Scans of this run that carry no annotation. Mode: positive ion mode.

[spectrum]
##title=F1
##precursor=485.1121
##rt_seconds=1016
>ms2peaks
m/z=194.0919, height=4
m/z=244.1141, height=3
m/z=265.2218, height=3
m/z=299.2692, height=3
m/z=302.0923, height=3
m/z=319.0817, height=3
m/z=323.1992, height=3
m/z=329.2333, height=3
m/z=357.3508, height=4
m/z=382.0021, height=3
m/z=391.3677, height=3
m/z=400.7391, height=3
m/z=441.2915, height=3
m/z=446.8454, height=4
m/z=461.4527, height=4
m/z=465.4461, height=3
m/z=477.4424, height=3
m/z=482.2537, height=4
m/z=482.2910, height=5
m/z=482.8003, height=3
m/z=483.3124, height=4
m/z=485.1121, height=100

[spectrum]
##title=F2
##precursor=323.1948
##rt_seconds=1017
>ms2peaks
m/z=50.0014, height=5
m/z=149.0224, height=4
m/z=158.9698, height=4
m/z=166.8032, height=3
m/z=168.0084, height=5
m/z=169.9021, height=4
m/z=187.0365, height=4
m/z=203.1401, height=4
m/z=224.8862, height=4
m/z=250.3164, height=5
m/z=252.8767, height=4
m/z=252.9178, height=4
m/z=261.1823, height=4
m/z=280.2350, height=4
m/z=285.2617, height=4
m/z=285.2869, height=4
m/z=291.2224, height=5
m/z=321.1399, height=4
m/z=321.1684, height=4
m/z=321.2127, height=6
m/z=321.2415, height=12
m/z=323.1954, height=100

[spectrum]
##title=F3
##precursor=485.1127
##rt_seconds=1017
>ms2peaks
m/z=129.9918, height=8
m/z=195.9234, height=12
m/z=328.0389, height=11
m/z=391.6985, height=8
m/z=398.9442, height=9
m/z=441.2808, height=5
m/z=456.7829, height=7
m/z=459.1468, height=8
m/z=465.3215, height=7
m/z=482.2950, height=10
m/z=482.3430, height=9
m/z=483.1771, height=6
m/z=483.3219, height=8
m/z=483.3822, height=8
m/z=485.1106, height=100

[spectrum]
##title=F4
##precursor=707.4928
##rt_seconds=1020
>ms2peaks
m/z=164.0129, height=6
m/z=189.0916, height=9
m/z=198.9632, height=8
m/z=233.1719, height=6
m/z=273.1598, height=6
m/z=363.0493, height=6
m/z=426.2904, height=6
m/z=433.1227, height=7
m/z=452.1915, height=6
m/z=496.3165, height=7
m/z=502.1912, height=7
m/z=541.6381, height=6
m/z=544.1238, height=7
m/z=563.4830, height=5
m/z=563.5190, height=7
m/z=564.3556, height=7
m/z=602.1752, height=6
m/z=701.2175, height=7
m/z=704.4785, height=7
m/z=704.5693, height=6
m/z=704.6105, height=6
m/z=707.4861, height=100

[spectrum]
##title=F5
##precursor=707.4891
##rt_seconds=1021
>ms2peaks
m/z=150.1300, height=7
m/z=226.9548, height=7
m/z=277.1152, height=7
m/z=294.2737, height=6
m/z=295.9354, height=5
m/z=310.2835, height=7
m/z=311.2414, height=6
m/z=378.8190, height=5
m/z=427.2777, height=6
m/z=431.9228, height=6
m/z=478.8091, height=6
m/z=563.4970, height=9
m/z=564.4921, height=4
m/z=565.4916, height=6
m/z=637.1764, height=5
m/z=653.1105, height=5
m/z=669.5916, height=5
m/z=700.2307, height=6
m/z=703.4654, height=6
m/z=704.5374, height=5
m/z=707.4903, height=100

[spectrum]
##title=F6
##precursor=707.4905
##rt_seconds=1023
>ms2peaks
m/z=175.1435, height=5
m/z=184.8923, height=4
m/z=196.9640, height=5
m/z=217.1078, height=5
m/z=226.9520, height=5
m/z=301.1383, height=4
m/z=301.2177, height=5
m/z=348.2245, height=4
m/z=362.9304, height=5
m/z=367.0731, height=4
m/z=481.3776, height=5
m/z=563.5026, height=13
m/z=565.5056, height=4
m/z=582.7355, height=5
m/z=621.9600, height=5
m/z=632.6126, height=5
m/z=658.8554, height=4
m/z=661.2894, height=4
m/z=663.4100, height=5
m/z=705.4716, height=5
m/z=705.8956, height=4
m/z=707.4898, height=100

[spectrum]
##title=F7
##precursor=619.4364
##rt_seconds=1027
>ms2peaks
m/z=159.1182, height=5
m/z=177.1620, height=5
m/z=212.0093, height=5
m/z=226.9464, height=5
m/z=275.1973, height=4
m/z=280.3288, height=5
m/z=283.0244, height=6
m/z=287.9916, height=5
m/z=325.3307, height=6
m/z=345.1862, height=5
m/z=366.2390, height=7
m/z=381.2912, height=5
m/z=436.8099, height=5
m/z=456.8475, height=5
m/z=494.0724, height=6
m/z=506.6672, height=7
m/z=544.7941, height=5
m/z=552.9728, height=5
m/z=553.7641, height=5
m/z=555.3389, height=5
m/z=595.2566, height=5
m/z=619.4361, height=100

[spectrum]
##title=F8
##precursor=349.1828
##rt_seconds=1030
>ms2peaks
m/z=56.9564, height=3
m/z=151.0946, height=4
m/z=171.1181, height=4
m/z=199.0642, height=3
m/z=212.0463, height=3
m/z=212.0752, height=4
m/z=216.0654, height=3
m/z=226.9530, height=4
m/z=233.1140, height=4
m/z=253.1581, height=3
m/z=269.2984, height=3
m/z=276.9491, height=4
m/z=279.2492, height=3
m/z=301.6700, height=3
m/z=307.2613, height=3
m/z=335.2950, height=3
m/z=345.8918, height=4
m/z=347.0921, height=4
m/z=349.1824, height=100

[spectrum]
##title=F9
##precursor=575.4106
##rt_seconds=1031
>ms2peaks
m/z=99.0848, height=2
m/z=129.9056, height=3
m/z=173.0805, height=2
m/z=200.0992, height=2
m/z=213.7745, height=3
m/z=219.7611, height=2
m/z=229.1354, height=2
m/z=246.9708, height=3
m/z=250.1778, height=2
m/z=265.9613, height=2
m/z=294.9380, height=3
m/z=314.6812, height=3
m/z=360.2903, height=2
m/z=375.9344, height=2
m/z=376.3166, height=2
m/z=448.1716, height=2
m/z=462.7875, height=2
m/z=519.5737, height=3
m/z=556.1683, height=2
m/z=572.3131, height=2
m/z=573.1801, height=2
m/z=575.4116, height=100

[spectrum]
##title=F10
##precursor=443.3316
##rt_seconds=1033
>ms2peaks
m/z=107.0878, height=9
m/z=109.1033, height=7
m/z=151.1121, height=8
m/z=184.8871, height=7
m/z=226.9416, height=7
m/z=237.1216, height=8
m/z=265.9648, height=8
m/z=268.2222, height=9
m/z=313.1511, height=10
m/z=332.9202, height=9
m/z=335.2521, height=8
m/z=374.8975, height=9
m/z=387.2368, height=7
m/z=399.3342, height=8
m/z=415.3695, height=9
m/z=417.4164, height=9
m/z=424.3907, height=12
m/z=427.3274, height=8
m/z=441.2592, height=7
m/z=441.3008, height=15
m/z=441.7653, height=10
m/z=443.3308, height=100

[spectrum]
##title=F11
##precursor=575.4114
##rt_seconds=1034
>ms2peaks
m/z=109.1011, height=3
m/z=226.9563, height=2
m/z=227.1242, height=2
m/z=308.9315, height=2
m/z=315.7484, height=2
m/z=327.1491, height=2
m/z=394.6543, height=2
m/z=405.7950, height=2
m/z=419.3986, height=2
m/z=433.8564, height=2
m/z=446.7569, height=2
m/z=473.4973, height=2
m/z=476.2731, height=2
m/z=488.1566, height=2
m/z=511.3271, height=2
m/z=513.1966, height=2
m/z=523.8743, height=2
m/z=529.1446, height=3
m/z=532.8917, height=3
m/z=572.4893, height=2
m/z=575.4107, height=100

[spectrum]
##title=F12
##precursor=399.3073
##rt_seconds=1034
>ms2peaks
m/z=243.2068, height=9
m/z=265.1115, height=9
m/z=265.9548, height=12
m/z=279.2396, height=8
m/z=283.2771, height=9
m/z=284.2608, height=10
m/z=328.8541, height=9
m/z=340.7367, height=7
m/z=348.7335, height=7
m/z=357.1369, height=5
m/z=370.3673, height=10
m/z=371.2297, height=9
m/z=381.2971, height=8
m/z=396.0711, height=9
m/z=397.2946, height=6
m/z=397.3288, height=7
m/z=397.3634, height=7
m/z=399.3057, height=100

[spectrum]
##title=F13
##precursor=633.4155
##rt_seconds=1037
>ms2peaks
m/z=68.0646, height=8
m/z=158.9665, height=18
m/z=226.1564, height=10
m/z=226.9493, height=27
m/z=294.9362, height=8
m/z=309.1974, height=10
m/z=319.2024, height=9
m/z=362.9077, height=10
m/z=362.9332, height=31
m/z=420.0264, height=8
m/z=430.9138, height=15
m/z=498.9038, height=10
m/z=545.3829, height=9
m/z=545.9222, height=9
m/z=550.9796, height=8
m/z=561.9093, height=10
m/z=589.8338, height=9
m/z=599.5751, height=10
m/z=599.8724, height=11
m/z=629.2227, height=9
m/z=631.3914, height=9
m/z=633.4146, height=100

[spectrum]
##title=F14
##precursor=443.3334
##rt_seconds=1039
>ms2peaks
m/z=131.0083, height=6
m/z=145.1077, height=6
m/z=158.9775, height=5
m/z=163.1121, height=6
m/z=171.0352, height=7
m/z=171.1133, height=6
m/z=199.1040, height=6
m/z=204.1258, height=5
m/z=224.1706, height=5
m/z=226.9475, height=5
m/z=227.0555, height=7
m/z=238.9148, height=5
m/z=238.9517, height=6
m/z=242.1621, height=5
m/z=259.3042, height=6
m/z=289.9435, height=6
m/z=320.7301, height=6
m/z=371.1648, height=6
m/z=372.2008, height=5
m/z=405.3425, height=5
m/z=441.2935, height=20
m/z=443.3328, height=100

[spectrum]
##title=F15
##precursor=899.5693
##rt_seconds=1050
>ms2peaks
m/z=127.0429, height=6
m/z=146.0730, height=6
m/z=158.9699, height=6
m/z=183.0648, height=6
m/z=226.9482, height=14
m/z=261.1310, height=6
m/z=338.9171, height=5
m/z=359.2599, height=6
m/z=365.1026, height=5
m/z=368.8982, height=5
m/z=430.9307, height=7
m/z=630.3572, height=6
m/z=645.3428, height=7
m/z=646.3376, height=8
m/z=646.3503, height=9
m/z=653.1921, height=5
m/z=657.3420, height=8
m/z=672.4222, height=5
m/z=692.9002, height=6
m/z=778.4114, height=5
m/z=805.4859, height=6
m/z=899.5704, height=100

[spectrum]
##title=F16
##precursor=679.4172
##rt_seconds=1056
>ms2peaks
m/z=115.0807, height=6
m/z=129.9848, height=6
m/z=226.9519, height=12
m/z=232.9833, height=6
m/z=270.9830, height=6
m/z=297.2784, height=6
m/z=320.8612, height=8
m/z=380.2490, height=6
m/z=430.9094, height=6
m/z=444.2735, height=6
m/z=474.1074, height=6
m/z=527.4466, height=6
m/z=535.4733, height=9
m/z=603.3622, height=6
m/z=604.7221, height=6
m/z=606.7991, height=7
m/z=644.6475, height=6
m/z=676.4628, height=6
m/z=676.6180, height=6
m/z=677.3728, height=8
m/z=677.4465, height=19
m/z=679.4165, height=100

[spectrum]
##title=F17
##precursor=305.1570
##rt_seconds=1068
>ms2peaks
m/z=59.9740, height=2
m/z=62.9414, height=2
m/z=77.0473, height=2
m/z=82.9366, height=2
m/z=92.0503, height=2
m/z=101.9100, height=2
m/z=103.0201, height=2
m/z=140.0055, height=2
m/z=149.0223, height=2
m/z=150.0225, height=2
m/z=163.1372, height=2
m/z=177.9412, height=2
m/z=183.8543, height=2
m/z=196.1768, height=2
m/z=241.2025, height=2
m/z=243.9645, height=2
m/z=266.0746, height=2
m/z=269.3344, height=2
m/z=279.3424, height=2
m/z=286.9682, height=2
m/z=303.2309, height=15
m/z=305.1566, height=100

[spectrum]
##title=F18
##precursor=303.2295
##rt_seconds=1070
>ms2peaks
m/z=81.0462, height=4
m/z=93.0499, height=5
m/z=113.0318, height=4
m/z=113.9393, height=5
m/z=125.0586, height=5
m/z=160.9636, height=4
m/z=175.7921, height=4
m/z=186.2045, height=4
m/z=210.9323, height=4
m/z=212.8938, height=6
m/z=221.9233, height=5
m/z=245.2817, height=4
m/z=246.8208, height=5
m/z=248.1766, height=4
m/z=266.2536, height=4
m/z=268.2579, height=5
m/z=280.8317, height=4
m/z=284.9996, height=4
m/z=297.2001, height=5
m/z=301.0923, height=5
m/z=301.1384, height=17
m/z=303.2282, height=100

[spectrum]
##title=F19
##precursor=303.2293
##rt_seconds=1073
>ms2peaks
m/z=90.0167, height=6
m/z=118.0571, height=6
m/z=122.1555, height=10
m/z=133.1056, height=6
m/z=153.1989, height=9
m/z=159.0979, height=6
m/z=161.1228, height=9
m/z=162.1805, height=7
m/z=166.2049, height=7
m/z=172.1459, height=10
m/z=205.0852, height=7
m/z=224.8625, height=6
m/z=235.1794, height=7
m/z=245.1540, height=6
m/z=271.1344, height=6
m/z=285.2653, height=7
m/z=299.8206, height=6
m/z=300.9624, height=7
m/z=301.0418, height=7
m/z=301.1441, height=14
m/z=301.2663, height=6
m/z=303.2294, height=100

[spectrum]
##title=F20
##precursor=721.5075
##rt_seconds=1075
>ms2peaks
m/z=119.0846, height=8
m/z=120.9695, height=6
m/z=121.9798, height=6
m/z=134.8451, height=7
m/z=178.0666, height=7
m/z=226.9581, height=8
m/z=299.1907, height=7
m/z=311.3122, height=10
m/z=315.1659, height=7
m/z=325.2173, height=10
m/z=349.2363, height=7
m/z=392.1801, height=6
m/z=444.3256, height=7
m/z=455.3176, height=9
m/z=478.1047, height=8
m/z=566.3356, height=7
m/z=625.2964, height=6
m/z=679.5526, height=6
m/z=694.3744, height=7
m/z=718.5228, height=11
m/z=719.4138, height=7
m/z=721.5036, height=100

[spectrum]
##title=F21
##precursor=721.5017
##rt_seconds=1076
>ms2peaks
m/z=158.9667, height=8
m/z=173.0272, height=6
m/z=226.9478, height=9
m/z=232.9872, height=7
m/z=315.2506, height=8
m/z=353.1076, height=7
m/z=361.2209, height=10
m/z=362.9214, height=8
m/z=413.2713, height=7
m/z=447.3512, height=7
m/z=455.3174, height=12
m/z=461.1885, height=8
m/z=485.9174, height=8
m/z=498.3019, height=8
m/z=578.5239, height=9
m/z=603.4670, height=8
m/z=685.4374, height=7
m/z=686.0080, height=8
m/z=695.4340, height=7
m/z=718.5448, height=7
m/z=719.5898, height=8
m/z=721.5085, height=100

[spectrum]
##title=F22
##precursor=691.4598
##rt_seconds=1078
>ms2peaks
m/z=197.9877, height=7
m/z=226.9467, height=8
m/z=265.9581, height=8
m/z=274.9822, height=10
m/z=282.3012, height=8
m/z=287.2081, height=8
m/z=325.1992, height=10
m/z=340.0795, height=11
m/z=371.1685, height=8
m/z=461.2048, height=9
m/z=465.2100, height=8
m/z=486.8955, height=8
m/z=551.5126, height=8
m/z=626.2561, height=10
m/z=630.9767, height=8
m/z=651.3822, height=9
m/z=687.5056, height=8
m/z=687.5435, height=9
m/z=688.4800, height=9
m/z=689.3629, height=8
m/z=689.4629, height=9
m/z=691.4591, height=100

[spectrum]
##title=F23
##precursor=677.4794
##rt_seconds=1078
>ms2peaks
m/z=107.9649, height=7
m/z=123.1186, height=9
m/z=158.9674, height=7
m/z=185.1577, height=7
m/z=200.9646, height=8
m/z=226.9531, height=12
m/z=245.1757, height=8
m/z=301.2178, height=7
m/z=305.1407, height=7
m/z=325.2153, height=13
m/z=335.1826, height=7
m/z=382.9246, height=7
m/z=404.9016, height=7
m/z=483.3141, height=6
m/z=490.8473, height=7
m/z=494.2220, height=8
m/z=494.8948, height=6
m/z=540.2084, height=9
m/z=573.9191, height=8
m/z=578.6540, height=7
m/z=642.9519, height=7
m/z=677.4796, height=100

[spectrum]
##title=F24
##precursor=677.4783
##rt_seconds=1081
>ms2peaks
m/z=119.0865, height=8
m/z=146.1308, height=12
m/z=158.9574, height=8
m/z=173.0763, height=8
m/z=178.1406, height=9
m/z=186.1150, height=8
m/z=205.0937, height=8
m/z=226.9538, height=14
m/z=242.9277, height=8
m/z=265.9562, height=9
m/z=288.9174, height=9
m/z=301.1695, height=9
m/z=330.2092, height=8
m/z=422.9280, height=9
m/z=483.3755, height=9
m/z=495.1518, height=8
m/z=526.3604, height=9
m/z=536.4814, height=9
m/z=659.5178, height=8
m/z=673.9103, height=9
m/z=675.6828, height=9
m/z=677.4816, height=100

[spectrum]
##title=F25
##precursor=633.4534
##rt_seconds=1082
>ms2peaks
m/z=125.1321, height=8
m/z=129.9828, height=13
m/z=158.9602, height=24
m/z=209.1152, height=7
m/z=226.9479, height=16
m/z=227.9470, height=7
m/z=239.2410, height=9
m/z=264.9271, height=7
m/z=328.2987, height=8
m/z=362.9306, height=8
m/z=427.8581, height=8
m/z=461.0041, height=9
m/z=502.9192, height=10
m/z=516.1545, height=8
m/z=566.8936, height=9
m/z=596.3683, height=8
m/z=598.3712, height=8
m/z=598.9180, height=9
m/z=613.5803, height=7
m/z=630.7820, height=10
m/z=631.4420, height=8
m/z=633.4539, height=100

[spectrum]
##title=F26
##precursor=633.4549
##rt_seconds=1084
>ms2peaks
m/z=139.0674, height=12
m/z=158.9646, height=8
m/z=173.0774, height=9
m/z=178.0075, height=9
m/z=202.9101, height=9
m/z=215.1442, height=8
m/z=226.9411, height=8
m/z=430.9107, height=16
m/z=431.3019, height=7
m/z=451.3283, height=9
m/z=455.3244, height=10
m/z=464.2525, height=8
m/z=484.9862, height=10
m/z=517.3932, height=7
m/z=590.7908, height=11
m/z=604.3406, height=9
m/z=610.7131, height=7
m/z=615.5577, height=7
m/z=630.8608, height=10
m/z=631.4487, height=9
m/z=631.5402, height=8
m/z=633.4505, height=100

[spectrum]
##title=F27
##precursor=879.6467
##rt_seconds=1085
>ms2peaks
m/z=451.3170, height=100
m/z=452.3196, height=30
m/z=453.3207, height=7
m/z=469.3292, height=2
m/z=879.6432, height=13

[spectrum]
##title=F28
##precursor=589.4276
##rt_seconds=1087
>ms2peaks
m/z=158.9612, height=8
m/z=173.0778, height=15
m/z=217.1018, height=11
m/z=236.0712, height=6
m/z=320.8614, height=6
m/z=352.8861, height=5
m/z=368.0802, height=6
m/z=372.4116, height=7
m/z=385.1749, height=4
m/z=393.3149, height=5
m/z=432.2948, height=5
m/z=440.8741, height=5
m/z=445.3990, height=5
m/z=450.9989, height=6
m/z=451.3157, height=30
m/z=452.3152, height=15
m/z=551.4421, height=4
m/z=557.8450, height=6
m/z=573.4991, height=5
m/z=587.4208, height=6
m/z=587.5010, height=4
m/z=589.4272, height=100

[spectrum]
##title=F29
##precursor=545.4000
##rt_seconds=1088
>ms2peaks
m/z=173.0795, height=5
m/z=184.9250, height=4
m/z=191.1475, height=5
m/z=207.9857, height=4
m/z=265.1832, height=6
m/z=281.1356, height=4
m/z=293.1415, height=6
m/z=304.9125, height=4
m/z=305.9168, height=4
m/z=326.2753, height=5
m/z=356.6543, height=6
m/z=399.2150, height=4
m/z=445.0470, height=5
m/z=456.4219, height=5
m/z=457.2174, height=5
m/z=459.3179, height=4
m/z=465.0688, height=6
m/z=466.3101, height=4
m/z=483.1351, height=4
m/z=543.2896, height=4
m/z=543.5123, height=5
m/z=545.3994, height=100

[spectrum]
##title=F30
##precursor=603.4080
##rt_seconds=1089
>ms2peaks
m/z=58.9764, height=8
m/z=158.9675, height=6
m/z=175.9559, height=6
m/z=226.9532, height=11
m/z=229.8804, height=7
m/z=315.0772, height=6
m/z=362.9287, height=10
m/z=364.9183, height=8
m/z=391.1594, height=7
m/z=401.6604, height=7
m/z=401.9373, height=6
m/z=468.5735, height=9
m/z=483.2051, height=8
m/z=536.7496, height=8
m/z=538.7943, height=6
m/z=585.5405, height=8
m/z=588.5385, height=7
m/z=599.3860, height=7
m/z=599.4299, height=6
m/z=600.4011, height=7
m/z=601.4050, height=7
m/z=603.4084, height=100

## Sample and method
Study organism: Microbial and fungal isolates from lichen
Instrument: maXis
Material: agar culture extract
Dataset: Lichen isolates
Accession: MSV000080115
